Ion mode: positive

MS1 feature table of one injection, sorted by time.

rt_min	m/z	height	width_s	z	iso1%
12.22	597.298	2.0e1	4	-	-
12.23	158.964	4.7e1	5	-	-
12.23	335.260	1.9e1	4	-	-
12.23	243.888	1.3e1	4	-	-
12.24	480.304	1.5e1	5	-	-
12.25	241.891	1.4e1	4	-	-
12.25	117.960	1.3e1	5	-	-
12.25	415.226	1.3e1	6	-	-
12.25	100.012	1.2e1	8	-	-
12.26	140.999	2.5e1	4	-	-
12.26	112.966	1.4e1	5	-	-
12.26	337.267	1.2e1	5	-	-
12.29	145.957	1.5e1	6	-	-
12.30	143.959	2.7e1	12	-	-
12.30	111.520	4.2e1	55	-	-
12.30	101.075	1.1e1	4	-	-
12.35	101.506	1.0e1	12	-	-
12.36	143.963	3.1e1	3	-	-
12.38	165.987	1.7e1	3	-	-
12.39	110.019	3.5e1	34	-	-
12.39	186.979	3.0e1	5	-	-
12.41	128.952	1.9e1	3	-	-
12.41	223.992	1.4e1	5	-	-
12.41	157.998	1.0e1	5	-	-
12.42	141.958	3.7e1	7	-	-
12.43	158.966	3.9e1	4	1	19
12.43	184.988	3.7e1	11	-	-
12.43	112.517	2.9e1	40	-	-
12.44	145.956	1.5e1	13	-	-
12.46	101.072	2.2e1	3	-	-
12.46	117.961	1.4e1	9	-	-
12.48	480.309	2.0e1	6	-	-
12.49	158.964	4.1e1	18	-	-
12.49	182.968	2.7e1	4	-	-
12.50	184.985	3.5e1	4	-	-
12.50	141.991	1.7e1	5	-	-
12.51	101.069	1.0e1	3	-	-
12.52	110.019	3.2e1	9	-	-
12.52	156.995	1.1e1	6	-	-
12.53	241.891	1.7e1	4	-	-
12.57	113.016	2.1e1	10	-	-
12.58	141.986	2.3e1	5	-	-
12.58	130.966	1.3e1	6	-	-
12.59	142.990	1.4e1	8	-	-
12.59	140.960	1.2e1	9	-	-
12.60	149.023	3.7e1	7	-	-
12.60	101.008	1.0e1	4	-	-
12.61	139.028	1.0e1	7	-	-
12.62	100.012	1.6e1	15	-	-
12.63	184.985	3.7e1	7	-	-
12.63	301.143	3.5e1	6	-	-
12.63	111.522	3.3e1	7	-	-
12.63	243.886	2.2e1	8	-	-
12.64	241.889	1.6e1	5	-	-
12.64	144.987	1.2e1	3	-	-
12.65	149.028	3.8e1	4	-	-
12.66	256.923	1.1e1	6	-	-
12.67	101.071	1.3e1	8	-	-
12.68	241.883	2.0e1	5	-	-
12.70	141.959	3.2e1	12	-	-
12.71	186.974	3.5e1	3	-	-
12.72	165.985	1.9e1	10	-	-
12.74	143.961	4.6e1	26	-	-
12.74	140.999	2.6e1	5	-	-
12.74	140.957	1.8e1	3	-	-
12.75	130.970	1.5e1	12	-	-
12.76	301.144	1.2e1	8	-	-
12.77	141.964	4.0e1	4	-	-
12.77	182.972	3.5e1	10	-	-
12.77	256.917	1.0e1	6	-	-
12.78	137.972	1.4e1	4	-	-
12.79	142.987	1.6e1	6	-	-
12.79	140.994	3.4e1	13	-	-
12.79	243.887	2.3e1	3	-	-
12.80	115.966	3.0e1	22	-	-
12.81	158.965	3.5e1	9	-	-
12.81	145.956	1.7e1	3	-	-
12.81	138.976	1.2e1	5	-	-
12.81	100.015	1.1e1	6	-	-
12.82	366.368	2.4e1	8	-	-
12.83	117.964	1.7e1	6	-	-
12.83	101.508	1.4e1	12	-	-
12.83	429.312	1.0e1	9	-	-
12.84	128.953	1.7e1	10	-	-
12.84	117.959	1.5e1	9	-	-
12.85	113.965	3.4e1	18	-	-
12.86	141.962	4.4e1	7	-	-
12.86	241.884	1.6e1	4	-	-
12.86	142.992	1.6e1	6	-	-
12.86	156.993	1.1e1	4	-	-
12.90	243.890	2.1e1	4	-	-
12.90	154.974	1.7e1	5	-	-
12.90	489.264	1.2e1	6	1	25
12.90	110.017	3.0e1	9	-	-
12.90	144.985	1.5e1	4	-	-
12.91	158.962	3.0e1	6	-	-
12.92	491.268	2.4e1	4	1	33
12.93	473.164	1.1e1	6	-	-
12.94	509.286	4.6e1	5	-	-
12.94	115.964	2.7e1	12	-	-
12.95	141.984	2.9e1	4	-	-
12.95	182.968	2.6e1	4	-	-
12.95	142.990	1.5e1	4	-	-
12.95	367.378	1.3e1	5	-	-
12.96	241.889	1.8e1	6	-	-
12.96	313.907	1.1e1	13	-	-
12.96	125.971	1.2e1	4	-	-
12.99	338.280	3.5e1	6	-	-
12.99	140.956	1.1e1	6	-	-
13.01	149.029	1.0e1	4	-	-
13.01	128.951	1.4e1	4	-	-
13.03	158.966	2.8e1	6	-	-
13.04	112.517	2.8e1	8	-	-
13.04	145.956	2.0e1	12	-	-
13.04	101.073	1.6e1	5	-	-
13.05	154.967	1.8e1	6	-	-
13.06	140.997	3.4e1	10	-	-
13.06	141.990	2.3e1	4	-	-
13.06	241.887	2.0e1	8	-	-
13.06	284.906	1.4e1	7	-	-
13.07	366.370	4.9e1	6	-	-
13.07	165.987	2.2e1	15	-	-
13.07	141.956	2.1e1	6	-	-
13.07	256.914	1.4e1	2	-	-
13.08	112.516	2.5e1	8	-	-
13.10	101.069	1.7e1	4	-	-
13.10	114.016	1.0e1	10	-	-
13.11	142.992	1.6e1	7	-	-
13.12	367.377	2.7e1	10	-	-
13.12	284.915	1.4e1	6	-	-
13.12	111.520	4.5e1	35	-	-
13.14	115.967	3.0e1	6	-	-
13.14	156.989	1.5e1	17	-	-
13.15	137.967	2.5e1	7	-	-
13.15	182.958	2.1e1	5	-	-
13.16	141.959	2.7e1	7	-	-
13.16	113.966	2.1e1	4	-	-
13.17	113.964	3.0e1	15	-	-
13.18	366.374	5.3e1	7	-	-
13.18	113.016	3.1e1	39	-	-
13.18	223.990	2.3e1	3	-	-
13.18	101.508	1.1e1	11	-	-
13.18	111.979	1.1e1	5	-	-
13.19	154.964	1.4e1	4	-	-
13.19	313.911	1.4e1	8	-	-
13.20	117.963	1.7e1	15	-	-
13.21	112.518	2.6e1	5	-	-
13.21	158.967	2.3e1	6	1	15
13.21	128.953	1.3e1	12	-	-
13.23	337.270	4.2e1	5	-	-
13.23	142.992	1.8e1	4	-	-
13.23	156.995	1.3e1	12	-	-
13.26	417.242	2.6e1	8	1	27
13.27	140.998	3.7e1	6	-	-
13.27	338.284	1.4e1	4	-	-
13.28	256.920	1.6e1	4	-	-
13.29	112.515	2.9e1	8	-	-
13.29	110.018	2.5e1	33	-	-
13.32	128.953	1.3e1	4	-	-
13.35	141.983	4.2e1	8	-	-
13.35	457.233	2.3e1	6	-	-
13.35	156.991	1.3e1	5	-	-
13.35	125.964	1.3e1	4	-	-
13.36	366.375	4.5e1	4	-	-
13.36	338.273	1.8e1	6	-	-
13.36	245.882	1.7e1	9	-	-
13.36	165.995	1.6e1	3	-	-
13.37	101.009	1.1e1	7	-	-
13.38	141.958	2.6e1	3	-	-
13.39	101.071	2.1e1	17	-	-
13.39	223.987	1.6e1	5	-	-
13.39	117.961	1.3e1	3	-	-
13.40	140.996	3.7e1	16	-	-
13.42	142.993	2.0e1	5	-	-
13.42	367.383	1.2e1	5	-	-
13.44	366.369	4.4e1	6	-	-
13.44	165.990	2.6e1	16	-	-
13.45	101.509	1.2e1	16	-	-
13.46	243.885	3.4e1	10	-	-
13.46	113.966	2.4e1	20	-	-
13.47	141.986	3.0e1	3	-	-
13.47	154.970	1.9e1	6	-	-
13.48	337.274	3.9e1	16	1	31
13.48	112.518	2.8e1	10	-	-
13.48	417.241	1.8e1	7	-	-
13.49	182.967	3.3e1	7	-	-
13.49	186.978	3.1e1	7	-	-
13.49	145.956	2.0e1	6	-	-
13.49	473.257	1.5e1	5	-	-
13.50	243.888	3.6e1	4	-	-
13.50	114.014	1.0e1	5	-	-
13.52	473.273	2.2e1	4	-	-
13.54	186.982	4.3e1	3	-	-
13.54	538.197	1.1e1	5	-	-
13.55	141.987	4.0e1	13	-	-
13.55	241.890	1.7e1	3	-	-
13.56	509.293	2.0e1	6	-	-
13.56	492.283	1.0e1	5	-	-
13.56	101.070	1.7e1	13	-	-
13.57	509.277	2.2e1	3	-	-
13.58	466.266	4.3e1	6	-	-
13.58	473.266	2.4e1	5	-	-
13.58	117.966	1.1e1	4	-	-
13.58	641.117	1.0e1	4	-	-
13.59	491.279	2.5e1	5	-	-
13.59	542.206	1.4e1	4	-	-
13.61	223.990	1.9e1	7	-	-
13.62	541.190	5.3e1	12	-	-
13.62	540.183	4.1e1	5	-	-
13.62	112.517	3.2e1	4	-	-
13.62	580.202	1.7e1	5	-	-
13.62	536.192	1.6e1	5	-	-
13.62	1021.461	1.5e1	8	-	-
13.62	366.381	1.3e1	4	-	-
13.62	640.122	1.0e1	4	-	-
13.62	966.554	1.5e1	4	-	-
13.63	156.990	1.8e1	3	-	-
13.63	241.894	1.6e1	4	-	-
13.63	101.007	1.0e1	5	-	-
13.64	186.978	3.2e1	6	-	-
13.64	145.955	1.6e1	7	-	-
13.65	290.609	3.9e1	12	-	-
13.67	483.271	5.3e1	3	1	38
13.67	302.981	5.1e1	5	-	-
13.67	245.883	1.5e1	5	-	-
13.67	270.096	4.3e1	11	2	36
13.67	965.536	3.7e1	5	-	-
13.67	271.094	2.4e1	5	-	-
13.67	100.012	2.3e1	18	-	-
13.67	313.258	1.9e1	9	-	-
13.67	128.957	1.2e1	4	-	-
13.69	580.218	1.7e1	5	-	-
13.71	243.884	3.3e1	10	-	-
13.72	578.194	1.8e1	9	-	-
13.72	607.176	1.1e1	8	-	-
13.72	641.113	1.0e1	8	-	-
13.73	156.992	1.3e1	5	-	-
13.73	144.983	1.2e1	5	-	-
13.73	154.972	1.0e1	8	-	-
13.74	542.192	1.6e1	5	-	-
13.75	112.517	3.3e1	24	-	-
13.75	336.337	1.4e1	4	-	-
13.76	341.360	2.5e1	8	-	-
13.77	145.959	2.5e1	8	-	-
13.77	101.011	1.0e1	9	-	-
13.78	243.889	4.2e1	11	-	-
13.78	115.966	3.8e1	42	-	-
13.79	290.608	1.7e1	2	-	-
13.80	241.883	1.7e1	5	-	-
13.80	448.253	1.0e1	3	-	-
13.81	245.881	2.2e1	4	-	-
13.82	186.979	3.6e1	15	-	-
13.82	337.279	2.0e1	8	-	-
13.83	141.985	3.8e1	4	-	-
13.83	284.907	1.6e1	7	-	-
13.83	341.355	2.5e1	4	-	-
13.83	113.963	1.7e1	23	-	-
13.84	223.989	2.2e1	6	-	-
13.84	144.987	1.3e1	8	-	-
13.84	156.991	1.1e1	3	-	-
13.85	142.994	2.3e1	5	-	-
13.85	241.889	2.0e1	12	-	-
13.87	438.381	1.0e1	3	-	-
13.88	182.964	3.5e1	24	-	-
13.88	417.226	2.0e1	4	-	-
13.88	138.980	1.1e1	5	-	-
13.89	182.969	3.5e1	12	-	-
13.89	101.507	1.3e1	13	-	-
13.89	399.302	1.0e1	5	-	-
13.90	145.957	2.4e1	6	-	-
13.90	245.883	2.0e1	3	-	-
13.92	141.985	4.2e1	4	-	-
13.93	101.011	1.4e1	3	-	-
13.93	158.958	1.4e1	6	-	-
13.94	115.968	3.3e1	5	-	-
13.94	156.987	1.3e1	5	-	-
13.94	355.290	1.3e1	3	-	-
13.94	443.330	1.3e1	6	-	-
13.94	457.224	1.2e1	5	-	-
13.94	140.997	4.4e1	10	-	-
13.94	165.992	2.0e1	5	-	-
13.94	399.308	1.3e1	5	-	-
13.95	245.880	2.1e1	6	-	-
13.96	117.959	1.3e1	3	-	-
13.97	256.915	1.4e1	3	-	-
13.99	839.570	1.2e1	4	-	-
13.99	286.911	1.1e1	4	-	-
13.99	619.432	1.1e1	6	-	-
13.99	313.906	1.0e1	5	-	-
14.04	140.994	4.4e1	11	-	-
14.04	141.988	3.4e1	5	-	-
14.04	102.127	1.0e1	3	-	-
14.05	223.990	2.3e1	7	-	-
14.05	165.996	1.7e1	5	-	-
14.05	839.554	1.1e1	7	-	-
14.05	182.970	2.9e1	5	-	-
14.05	101.071	1.8e1	23	-	-
14.05	355.290	1.1e1	4	-	-
14.06	243.888	4.7e1	13	-	-
14.06	145.957	2.9e1	7	-	-
14.06	795.535	1.1e1	4	-	-
14.10	245.878	2.0e1	6	-	-
14.10	156.991	1.2e1	4	-	-
14.11	417.239	1.1e1	3	-	-
14.11	112.518	4.1e1	12	-	-
14.12	243.884	4.4e1	6	-	-
14.12	487.365	1.7e1	5	-	-
14.12	113.965	1.3e1	2	-	-
14.12	125.971	1.0e1	6	-	-
14.12	101.509	1.0e1	5	-	-
14.13	156.995	1.2e1	6	-	-
14.16	144.988	1.3e1	8	-	-
14.16	140.998	5.2e1	3	-	-
14.16	101.071	2.2e1	8	-	-
14.16	478.438	1.1e1	3	-	-
14.16	538.542	1.0e1	4	-	-
14.18	113.015	3.6e1	64	-	-
14.18	284.909	2.3e1	8	-	-
14.18	335.155	2.0e1	4	-	-
14.18	273.167	1.3e1	4	-	-
14.19	158.965	1.7e1	8	-	-
14.19	550.535	1.0e1	6	-	-
14.20	279.234	3.6e1	5	-	-
14.20	443.336	2.1e1	4	-	-
14.20	113.964	2.1e1	7	-	-
14.21	182.964	2.7e1	4	-	-
14.21	165.990	1.9e1	5	-	-
14.21	156.991	1.5e1	5	-	-
14.21	144.980	1.5e1	8	-	-
14.22	117.959	1.3e1	9	-	-
14.23	399.313	1.6e1	4	-	-
14.23	636.659	1.0e1	4	-	-
14.24	634.619	1.0e1	4	-	-
14.25	145.956	2.7e1	8	-	-
14.27	243.887	5.4e1	8	-	-
14.27	141.984	4.6e1	15	-	-
14.27	141.958	1.9e1	10	-	-
14.27	566.572	1.2e1	5	-	-
14.27	417.240	1.0e1	5	-	-
14.28	639.164	1.2e1	5	-	-
14.29	182.963	3.0e1	4	-	-
14.29	244.889	1.4e1	5	-	-
14.29	154.962	1.0e1	5	-	-
14.30	165.995	2.9e1	3	-	-
14.30	575.407	1.5e1	3	1	33
14.31	156.993	1.4e1	5	-	-
14.31	286.913	1.2e1	3	-	-
14.32	101.071	1.4e1	7	-	-
14.33	241.885	1.7e1	8	-	-
14.33	582.597	1.1e1	6	-	-
14.36	140.997	4.5e1	8	-	-
14.36	284.914	2.7e1	10	-	-
14.36	550.542	1.0e1	5	-	-
14.37	182.971	3.4e1	9	-	-
14.37	355.281	1.5e1	11	-	-
14.37	580.575	1.0e1	3	-	-
14.38	492.455	1.0e1	7	-	-
14.38	447.241	2.1e1	3	-	-
14.38	648.639	1.1e1	5	-	-
14.39	443.329	2.6e1	7	-	-
14.39	620.609	1.2e1	14	-	-
14.39	114.015	1.1e1	5	-	-
14.39	494.467	1.0e1	3	-	-
14.40	552.545	1.6e1	4	-	-
14.41	186.983	4.1e1	26	-	-
14.41	540.555	1.1e1	7	-	-
14.42	165.991	2.0e1	8	-	-
14.42	286.906	1.7e1	5	-	-
14.42	158.963	1.5e1	6	-	-
14.42	538.525	1.1e1	6	-	-
14.42	117.960	1.1e1	6	-	-
14.43	355.286	2.1e1	7	-	-
14.43	101.010	1.5e1	13	-	-
14.43	139.029	1.0e1	3	-	-
14.44	182.965	3.1e1	10	-	-
14.44	113.013	3.0e1	5	-	-
14.44	113.963	1.4e1	9	-	-
14.44	422.383	1.2e1	4	-	-
14.44	618.606	1.1e1	9	-	-
14.44	466.429	1.8e1	7	-	-
14.44	399.310	1.8e1	9	-	-
14.45	144.984	1.7e1	10	-	-
14.45	154.973	1.5e1	4	-	-
14.47	245.882	2.3e1	4	-	-
14.47	649.639	1.2e1	3	-	-
14.47	521.481	1.1e1	5	-	-
14.48	101.506	1.7e1	4	-	-
14.48	568.580	1.2e1	5	-	-
14.48	590.562	1.1e1	4	-	-
14.49	532.485	1.1e1	7	-	-
14.49	594.600	1.6e1	4	-	-
14.49	399.321	1.2e1	5	-	-
14.49	137.964	1.1e1	12	-	-
14.50	592.581	1.3e1	3	-	-
14.51	256.913	1.1e1	7	-	-
14.52	620.614	1.6e1	5	-	-
14.52	506.465	1.2e1	6	-	-
14.53	536.515	1.6e1	6	-	-
14.53	241.889	1.6e1	4	-	-
14.53	566.558	1.5e1	4	-	-
